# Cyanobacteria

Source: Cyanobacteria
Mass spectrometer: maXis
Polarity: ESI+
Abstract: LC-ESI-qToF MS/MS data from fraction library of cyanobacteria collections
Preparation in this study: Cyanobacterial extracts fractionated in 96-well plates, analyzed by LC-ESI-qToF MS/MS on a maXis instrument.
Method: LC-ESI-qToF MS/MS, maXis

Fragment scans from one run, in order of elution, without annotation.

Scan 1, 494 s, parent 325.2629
intense (over 30%): 280.2128 281.1747 287.1915 243.2355 273.2109 271.2088
moderate (5 to 30%): 323.2126 271.7128 314.1724 281.1270 262.3009 285.2804 244.2267 253.1214 323.3120 243.1268 147.1121 307.2713

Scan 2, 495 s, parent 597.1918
intense (over 30%): 518.2188 519.2208
moderate (5 to 30%): 489.1775 517.2067 490.1855 595.3786 491.1859 445.1906 520.2271

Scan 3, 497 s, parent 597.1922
intense (over 30%): 518.2186 519.2208 489.1784
moderate (5 to 30%): 517.2129 490.1823 595.3749 520.2217 595.2885 429.1883 480.8242
faint (up to 5%): 431.1781 420.2831 414.1766 255.0574 161.1265 448.3530

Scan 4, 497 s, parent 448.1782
intense (over 30%): 419.1472 445.2409 404.1118 197.1343 253.2211 263.8867 201.1112 265.0650 226.9498 267.1202 293.2088
moderate (5 to 30%): 376.0562 350.1970 392.1738 431.2112 446.2867 135.1135 262.0180

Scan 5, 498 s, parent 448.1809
intense (over 30%): 419.1488 446.2917 420.1497 397.1911 214.9227 407.2381 346.0816 445.2390 245.1703 445.2994 204.1738 397.2704 445.3560 178.1290 315.0977 359.1437 135.0046 281.1641

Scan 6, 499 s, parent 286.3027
intense (over 30%): 251.2028 144.1075 241.1538 216.0970 243.2336 220.9399 244.2422 243.0864 227.2114 243.9063 257.9128 203.1395 283.2702 268.2950 265.1730 284.1787 227.9200 243.8535

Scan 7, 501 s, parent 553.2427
intense (over 30%): 551.3495 299.1876 551.1956 165.1273 193.0885 395.2136 292.2783 318.2034 383.1672 539.7606 207.0990 378.1848 417.9144 281.2371 312.1329 535.3448 434.2614 177.1264

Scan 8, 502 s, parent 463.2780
intense (over 30%): 461.3216 139.0701 407.3179 388.2975 283.0424 223.0543 169.0663 274.1855 321.2178 243.0771 402.3520 262.9104 262.9588 353.2269 375.2874 209.1262 166.0468 223.9053

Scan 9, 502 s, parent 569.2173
intense (over 30%): 569.2231
moderate (5 to 30%): 226.9556 299.1818 567.3184 565.6458 309.2505 354.8671 566.8289 293.1363 547.3943 496.2859 399.9560 416.7066 353.2267 137.0914 229.9466 249.1533 430.9135

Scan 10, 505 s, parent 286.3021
intense (over 30%): 284.2913
moderate (5 to 30%): 163.1184 183.0721 144.1006 273.1588 217.1228 113.9581 284.2465 111.1203 139.9120 193.0337 185.0379 284.3301 171.0081 201.8852 243.8820 270.0165 197.1257

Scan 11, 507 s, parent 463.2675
intense (over 30%): 242.2883 275.1728 316.1733 391.2050 199.0885 311.2028 378.1590 461.3508 169.0902 425.3419 441.1545 394.1986 262.9371 219.1691 308.1381 393.2113 461.2587

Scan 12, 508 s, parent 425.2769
intense (over 30%): 208.1324 403.1607 187.1561 245.0683 355.2238 130.0718 381.2039 241.1642 273.0904 113.0910 384.2333 423.2162 182.1069 254.9116 405.4059 362.1725 411.3264 169.1007

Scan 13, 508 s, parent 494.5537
intense (over 30%): 226.9503 369.1413 492.2704 405.8548 420.7694 449.2687 403.0408 240.2687 158.0667 323.2880 367.2698 288.9245 375.1811 331.2273 363.1770 491.2624 208.0778 240.0990

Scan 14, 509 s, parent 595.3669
intense (over 30%): 518.2183 519.2260 489.1801
moderate (5 to 30%): 518.2732 517.2125 490.1771 447.2207 562.3766 397.0099 593.3224 427.4054 520.2313 296.2881 526.7838 567.8510 339.2922 445.1821 472.1747

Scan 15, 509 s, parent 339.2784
intense (over 30%): 122.1115 336.7740 305.9095 259.1104 211.0539 321.2457 177.1636 293.2838 203.0664 211.1320 287.2850 326.9626 319.2420 195.0411 275.2420 199.0055 217.1611 337.1365

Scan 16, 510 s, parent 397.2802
intense (over 30%): 254.2570 235.0429 263.1372 365.1364 339.2782 323.0335 358.1869 148.1185 361.1651 289.2213 355.2442 169.0772 317.1047 353.1981 257.1438 336.7155 357.2231 243.0499

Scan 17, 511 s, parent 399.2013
intense (over 30%): 397.2947 374.2779 364.3495 213.1607 212.1999 141.9627 124.0632 267.1129 281.2219
moderate (5 to 30%): 268.2690 295.8998 243.0710 112.0536 288.2126 345.1487 178.1207 95.0329 143.0866

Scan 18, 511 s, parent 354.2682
intense (over 30%): 280.2617 335.2963 175.0658 248.1271 313.2793 144.1006 336.2724 248.2494 352.4007 233.9359 307.3061 311.1456 151.1419 240.0948 220.9399 288.9632 225.2684 308.2419

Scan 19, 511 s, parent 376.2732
intense (over 30%): 156.1360
moderate (5 to 30%): 332.2916 315.2316 355.2536 275.1521 336.7730 204.0057 354.7810 366.9707 373.2609 305.2301 157.1525 374.2971 169.9993 209.1607 171.1118 228.2236 337.2503

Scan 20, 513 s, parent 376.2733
intense (over 30%): 156.1368
moderate (5 to 30%): 170.1006 339.6760 191.1741 180.1428 329.9161 306.8704 195.9925 349.7346 255.1014 335.0515 157.1362

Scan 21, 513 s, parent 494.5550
intense (over 30%): 494.5605
moderate (5 to 30%): 288.9175 207.0992 406.6557 295.2362 452.3479 449.2714 319.2164 204.1111 442.3038 270.3171 339.3313 289.7320 312.2352 242.2836 269.2056 328.2948 356.2337

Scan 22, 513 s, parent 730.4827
intense (over 30%): 399.2076 400.2128
moderate (5 to 30%): 401.2049 376.2797 727.4600 728.4583 158.9628 468.8184 583.2673 115.1231 261.2287 402.3159 402.2089 522.5920 393.2538 654.1946 353.2523 396.1642

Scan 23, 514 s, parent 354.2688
intense (over 30%): 354.2735 144.1002
moderate (5 to 30%): 288.9193 280.2600 277.0598 220.9321 228.7957 216.9204 308.2534 335.2814 303.1859 159.8757 187.0554 211.2070 156.1080 96.0935 112.0643 136.9263

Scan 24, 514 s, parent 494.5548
intense (over 30%): 288.9189 491.2956 233.7963 202.8620 216.1179 492.8213 434.3991 463.2888 242.2900 175.1083 274.8126 166.0907 228.9492 492.4458 427.2644 492.2603 450.4919 243.2824

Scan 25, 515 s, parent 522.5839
intense (over 30%): 522.5901
moderate (5 to 30%): 156.0901 502.2628 321.2424 342.8742 520.5637 133.0824 359.1729 133.1031 266.2837 442.2861 490.2530 191.0829 339.2316 241.1134 355.2381 360.6682 503.2848

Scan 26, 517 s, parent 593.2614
intense (over 30%): 533.2537
moderate (5 to 30%): 459.2056 461.2343 534.2535 447.2232 505.2171 474.2373 462.2247 460.2237 476.2487 564.2256 433.2427 549.2939 561.2408 578.2568 535.2491 350.0581 577.6226

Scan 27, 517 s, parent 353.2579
intense (over 30%): 353.2630
moderate (5 to 30%): 313.2829 209.0369 265.0998 187.9758 318.1821
faint (up to 5%): 311.1666 149.1298 331.3018 99.0581 190.7970 351.2767 309.2736 350.1624 144.0979 351.2460

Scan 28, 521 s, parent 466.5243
intense (over 30%): 210.1145 207.0818 233.1024 463.2686 187.0545 218.0765 300.0432 433.4363 394.2091 247.1686 398.2185 427.2512 375.8427 419.8656 450.3726 424.1687 463.7831 161.1134

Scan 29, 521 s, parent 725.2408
intense (over 30%): 265.9690 226.9426 723.4970 192.0610 383.1359 657.1915 59.0829 128.9499 285.1391 488.3720 257.0791 360.9484 524.8278 605.4411 384.1261 426.3465 311.2825 268.9833

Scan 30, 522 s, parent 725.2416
intense (over 30%): 704.2811 722.4920 703.2728 226.9504 455.2823 386.2245 384.1151 692.5037 706.1518 722.4335 273.0369 363.1494 533.7488 416.2404 432.1741 149.0134 257.1451 375.1222

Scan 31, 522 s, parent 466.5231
intense (over 30%): 463.7727 202.0831 141.1270 240.1137 464.2960 242.2978 417.2928 335.2958 128.9479 242.2713 352.7226 424.0284 388.7123 456.2809 225.9474
moderate (5 to 30%): 225.1254 308.3262 223.0725

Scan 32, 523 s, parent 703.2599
intense (over 30%): 149.0220 235.0894 217.0823 383.1107 199.0803 617.1987
moderate (5 to 30%): 298.0371 203.1370 430.9116 235.1311 288.9163 226.9456 297.0357 639.3967 362.9057 236.9904 432.9441 366.3005

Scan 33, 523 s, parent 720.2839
intense (over 30%): 149.0201 720.2944 703.2700 235.0970 226.9688 538.9576 120.9922 444.8654 208.0887 355.2391 717.9371 236.9996 704.2859 718.6680 507.2097 246.0781 329.1575 705.2781

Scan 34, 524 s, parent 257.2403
intense (over 30%): 129.0883 187.1649 163.1502 117.1008 148.9675 155.1151 255.2133 249.0725 239.1466 159.1393 144.0936 195.1162 255.1878 103.0743 237.2176 96.0858 125.0944 98.1079

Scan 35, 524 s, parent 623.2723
intense (over 30%): 531.2323 485.2345 605.2699 606.2782 514.2275 515.2414 559.2340 487.2419 500.2151 550.2559 533.2448 544.2529 532.2328 551.2692 478.2527 486.2255 486.1924 524.3236

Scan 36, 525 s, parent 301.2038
intense (over 30%): 258.2491 257.2467 240.2392
moderate (5 to 30%): 276.2619 239.2332 259.2509 145.1181 183.8407 103.0737 174.1618 222.2260 188.1813 158.0591 184.8866 95.0954 132.0884 182.1633 169.1239

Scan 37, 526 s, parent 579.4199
intense (over 30%): 301.2101
moderate (5 to 30%): 302.2140 207.0903 194.0502
faint (up to 5%): 334.0857

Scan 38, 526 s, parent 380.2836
intense (over 30%): 295.1937 296.1921 313.1999 301.2086
moderate (5 to 30%): 338.3060 337.3032 331.2103 337.1945 314.2115 136.1173 378.2614 107.0833 378.3317 304.2446 159.1119 366.1339 303.2317 334.2697

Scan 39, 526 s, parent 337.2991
intense (over 30%): 295.1907 276.7257 257.2472 303.2362 313.2018 331.2126 276.2189 207.0962 277.1410 151.1464 139.1482 296.7335 147.1199 315.2399 111.1159 163.1034 175.1245
moderate (5 to 30%): 263.1310

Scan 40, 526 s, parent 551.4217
intense (over 30%): 295.1901 313.2018
moderate (5 to 30%): 371.0965 301.2132 294.2291 413.8391 551.4298 296.1915 403.3964 404.8568 303.2317 486.3704 331.1692 146.0908 433.3885 491.3284 511.3929 405.3496

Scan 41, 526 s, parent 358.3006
intense (over 30%): 105.0673 229.0769 293.2053 295.1853 122.0346
moderate (5 to 30%): 356.3422 151.0936 249.8083 285.2296 265.2503 301.7881 186.9818 201.1030 220.9371 190.9986 301.2196 149.1280 277.2238

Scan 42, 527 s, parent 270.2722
intense (over 30%): 189.1541 251.2002 268.2695 68.0088 135.1157 169.0459 244.9306

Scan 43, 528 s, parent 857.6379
intense (over 30%): 301.2100
moderate (5 to 30%): 494.5609 447.3206 572.2929 686.3372 199.0839 303.2241 281.0875 319.2167 325.1580 309.1237 147.0737 564.3499 363.2785 470.2896 466.5281 558.4503 659.3165

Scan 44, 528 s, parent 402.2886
intense (over 30%): 385.2435 162.9785 363.1843 165.9727 115.0699 257.2473 144.9786 95.0855 227.1818 161.1340 241.0987 344.3216 301.2034 313.0767 331.1612 259.1454 340.2672 105.9532

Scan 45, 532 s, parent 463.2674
intense (over 30%): 242.2805 335.2893 271.3260 389.2146 393.2065 74.8999 205.1161 133.0988 201.0488 406.7361 461.2857 327.9344 260.9458 347.1339 153.0518 385.1884 399.2047 281.0705

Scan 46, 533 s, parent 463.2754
intense (over 30%): 417.2106 245.0764 239.9744 442.8266 223.0750 344.2876 243.2818 393.1967 413.2885 102.9768 167.0356 340.1562 381.1515 461.1458 146.1046 259.9175 173.0883 179.0436

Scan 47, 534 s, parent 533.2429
intense (over 30%): 515.2448 516.2426 531.3678 450.2208
moderate (5 to 30%): 473.2326 173.1199 489.2587 530.5464 442.2114 352.7745 486.2078 386.1848 197.1533 409.1920 456.1655 459.2533 150.0574 460.1787

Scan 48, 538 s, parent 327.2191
intense (over 30%): 284.2915 325.1992 286.3115 152.9731 267.2596 325.2406
moderate (5 to 30%): 321.2005 187.1120 257.1051 164.1495 266.2390 248.2341 149.1301 182.1628 187.0331 285.3010 95.0952 261.1228

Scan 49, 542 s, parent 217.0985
intense (over 30%): 217.1024
moderate (5 to 30%): 215.1228 189.0419 181.9292 152.9977 193.1193 205.1248 107.9664 198.9743 95.0932 188.0935

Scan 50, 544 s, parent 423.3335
intense (over 30%): 295.1935 287.0590 185.0028 251.0648 383.1840 385.2712 421.3293 218.9157 407.3685 421.2466 341.2008 381.1917 407.3071 379.3171 221.0264 339.1248 151.0322 288.9218

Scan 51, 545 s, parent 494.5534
intense (over 30%): 226.9476 423.3473 424.3430 492.2966 492.5511 457.1216 203.1006 463.2751 492.8046 455.1313 183.1612 328.1227 453.3234 127.1487 456.1502 270.3136 288.9305 276.1842

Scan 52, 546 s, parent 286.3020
intense (over 30%): 284.2922
moderate (5 to 30%): 111.0492 252.0753 174.1118 221.1153 111.1163 135.1113 245.1585 148.1138 207.0912 150.1360 239.8830

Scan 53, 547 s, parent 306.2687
intense (over 30%): 306.2729
moderate (5 to 30%): 129.9854 163.1110 45.0717 99.0466 157.0298 304.2399 249.1637 232.0986 261.2069 218.8599 242.0333 222.1494 304.3035

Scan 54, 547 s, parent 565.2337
intense (over 30%): 503.2382 521.2548 537.2497 421.2557 420.2305 362.9162 549.8442
moderate (5 to 30%): 520.1257 392.2214 563.4093 504.2406 363.9357 505.2421 168.9815 452.2052 501.2264 398.1724 476.1139

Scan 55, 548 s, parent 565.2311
intense (over 30%): 503.2419 537.2471 430.9127 226.9495 521.2532 420.2266 421.2352 294.9376 492.2182 493.2635 504.2524 452.2170 362.9320 461.2266 462.2397 538.2514
moderate (5 to 30%): 475.2281 563.3849

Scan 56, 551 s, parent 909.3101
intense (over 30%): 494.5612 363.8402 905.1637 818.3827 237.1100 362.9258 315.2244 383.2148 523.5804 536.9821 159.2020 431.2480 475.3230 477.3082 753.7750 153.0495 667.2311 673.0070

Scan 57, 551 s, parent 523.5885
intense (over 30%): 521.1740 503.3088 521.5823 520.5198 520.5778 359.2156 520.3392 521.3058 221.0587 521.4921 327.0954 440.2890 131.0859 217.0700 482.1953 258.0891 227.1009 482.2696

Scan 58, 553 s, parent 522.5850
intense (over 30%): 520.5822 135.0837 357.1674 151.0766 167.0931 305.2490 177.1136 270.3167 218.9956 221.1511 520.3488 361.1734 439.1550 444.2123 271.3074 519.3278 519.3840

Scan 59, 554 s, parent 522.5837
intense (over 30%): 519.8398 520.2756 126.0312 483.3545 503.3007 385.8851 444.2076 479.3245 271.3235 456.8560 341.1790 386.2332 507.3633 323.2198 177.0525 265.2014 405.9027 270.3115

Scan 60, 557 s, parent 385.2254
intense (over 30%): 315.2242 201.1673 215.1824 284.1589 364.3677 151.1518 259.2348 382.4393 121.1016 213.1638 274.0935 383.2143 241.1974 365.1394 221.1387 306.2675 309.2879 113.1266

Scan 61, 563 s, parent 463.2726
intense (over 30%): 327.9346 393.2118 330.2419 243.1241 270.3141 423.2789 459.2876 400.9606 423.3076 429.3528 223.0815 242.2869 449.1115 392.0788 425.2941 269.3039 455.8475 423.2133

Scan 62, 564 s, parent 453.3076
intense (over 30%): 413.2855 451.2041 451.2857 450.9306 412.3184 391.6685 252.8745 385.1765 182.1330 294.7711 411.2573 428.1282 451.3238 277.9258 315.1539 405.3240 386.1536 410.2477

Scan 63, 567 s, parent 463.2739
intense (over 30%): 242.2877 184.8810 461.3438 116.9415 214.1097 385.2282 263.2728 145.9560 240.2776 214.2612 387.2271 446.3324 460.3508 327.9425 461.2666

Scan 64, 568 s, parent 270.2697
intense (over 30%): 225.2269 237.1098 127.0720 221.9531 251.2000 185.1026 192.9367 246.1124 254.8059 156.9646 237.1374 109.0985 193.1153

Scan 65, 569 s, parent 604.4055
intense (over 30%): 604.4139
moderate (5 to 30%): 582.0423 166.0444 520.2787 207.0930 334.1377 433.2919 147.0808 158.9558 370.2384 319.1240 250.0063 305.2339 235.1981 402.2806 557.3685 591.3661 153.1527

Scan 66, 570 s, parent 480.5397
intense (over 30%): 480.5444 232.1253
moderate (5 to 30%): 439.3231 156.0831 442.3417 474.3078 283.1534 166.0470 423.3279 446.7817 474.7935 323.2262 415.2866 431.3594 445.3441 119.0819

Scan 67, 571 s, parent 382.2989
intense (over 30%): 171.0809 140.9994 175.1320 264.0385 311.3463 243.0434 187.1175 109.0986 380.2242 367.2727 205.1990 221.2244 204.1852 264.9254 343.1370 379.1809 379.3011 365.3200

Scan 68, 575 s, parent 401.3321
intense (over 30%): 383.3279 384.3311 365.3239
moderate (5 to 30%): 285.2612 240.1790 366.3199 239.1778 357.3133 95.0818 158.1066 355.3297 173.0943 198.1417 165.1023 271.2382 156.0991 181.1250 219.2103

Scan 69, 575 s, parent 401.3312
intense (over 30%): 383.3322 365.3196 157.0999 366.3255
moderate (5 to 30%): 145.1003 355.3416 271.2040 245.2302 107.0836 161.1293 384.3295 171.1117 385.3351 175.1093 219.2096 175.1302 353.3241 207.2121

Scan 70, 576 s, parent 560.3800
intense (over 30%): 558.3447 319.1863 282.1711 151.1352 203.9048 449.1896 543.3544 505.2733 144.9411 220.9354 265.1762 241.1307 285.1512 310.1865 558.2963 155.1627 217.0798 176.0771

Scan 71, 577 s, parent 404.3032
intense (over 30%): 401.3443 402.3426 383.3282
moderate (5 to 30%): 365.3230 384.3304 129.9879 107.0854 175.1062 119.0866 135.1193 342.7437 146.1078 111.1153 281.0950 321.9368 289.9907 355.3330 203.1632

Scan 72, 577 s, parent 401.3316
intense (over 30%): 383.3264 365.3191 145.0943 159.1145 147.1224 143.0860 384.3356 399.2367 135.1176 385.3383 245.2273 399.3054 199.1477 173.1386
moderate (5 to 30%): 367.3158 185.1331 215.1394 355.3391

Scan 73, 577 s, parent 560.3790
intense (over 30%): 151.1295 558.3813 158.9603 167.0957 302.1619 484.1347 182.0802 224.1179 547.9889 149.8972 226.9606 223.1446 288.9274 448.2643 532.2158 387.2395 547.3321 361.1355

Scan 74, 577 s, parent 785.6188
intense (over 30%): 404.3135
moderate (5 to 30%): 405.3156 226.9461 406.3193 200.9451 430.9077 293.2060 320.7023 717.0119 782.5275 364.9240 407.3324 525.8296 713.1797 270.9829 402.1664 468.2774 601.1714
